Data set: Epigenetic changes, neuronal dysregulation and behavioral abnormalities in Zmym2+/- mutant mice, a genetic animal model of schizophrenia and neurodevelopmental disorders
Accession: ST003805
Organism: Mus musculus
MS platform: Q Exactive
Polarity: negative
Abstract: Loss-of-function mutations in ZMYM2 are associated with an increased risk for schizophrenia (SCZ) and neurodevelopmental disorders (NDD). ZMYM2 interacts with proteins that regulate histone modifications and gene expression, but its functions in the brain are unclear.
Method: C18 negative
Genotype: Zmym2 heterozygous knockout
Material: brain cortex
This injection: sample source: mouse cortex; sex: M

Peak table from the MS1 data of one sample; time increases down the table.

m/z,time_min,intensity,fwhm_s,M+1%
109.004,6.90,1.0e6,3,-
122.976,6.90,9.2e5,2,3
98.956,6.90,8.5e5,8,-
140.986,6.90,6.5e5,3,-
103.920,6.90,4.5e5,48,-
138.970,6.90,4.1e5,23,-
146.962,6.90,3.5e5,2,-
88.988,6.92,8.8e5,9,-
117.929,6.92,7.0e5,4,-
255.072,6.92,6.9e5,7,-
122.976,6.93,1.0e6,1,-
140.986,6.94,6.6e5,3,-
146.962,6.96,3.4e5,6,-
180.981,6.96,2.1e6,584,-
122.976,6.96,1.1e6,6,-
98.956,6.96,7.3e5,3,-
220.976,6.96,6.1e5,561,-
152.986,6.96,4.4e5,463,-
198.991,6.96,3.7e5,613,-
196.976,6.96,2.9e6,635,-
109.004,6.96,1.0e6,2,-
140.986,6.96,6.9e5,4,-
210.991,6.96,6.1e5,588,7
117.019,6.96,4.1e5,77,-
208.976,6.97,3.5e5,562,-
98.956,6.99,7.0e5,4,-
236.971,7.00,3.8e5,537,-
109.004,7.01,1.1e6,3,-
117.929,7.01,6.9e5,4,-
570.167,7.02,3.3e5,3,61
117.929,7.03,6.7e5,9,-
87.008,7.03,3.7e5,247,-
134.895,7.05,4.2e5,20,-
146.962,7.05,3.4e5,3,-
109.004,7.06,1.0e6,3,-
98.956,7.06,8.1e5,3,-
140.986,7.06,7.0e5,3,-
122.976,7.09,9.6e5,3,-
109.004,7.10,1.0e6,5,-
146.962,7.10,3.4e5,6,-
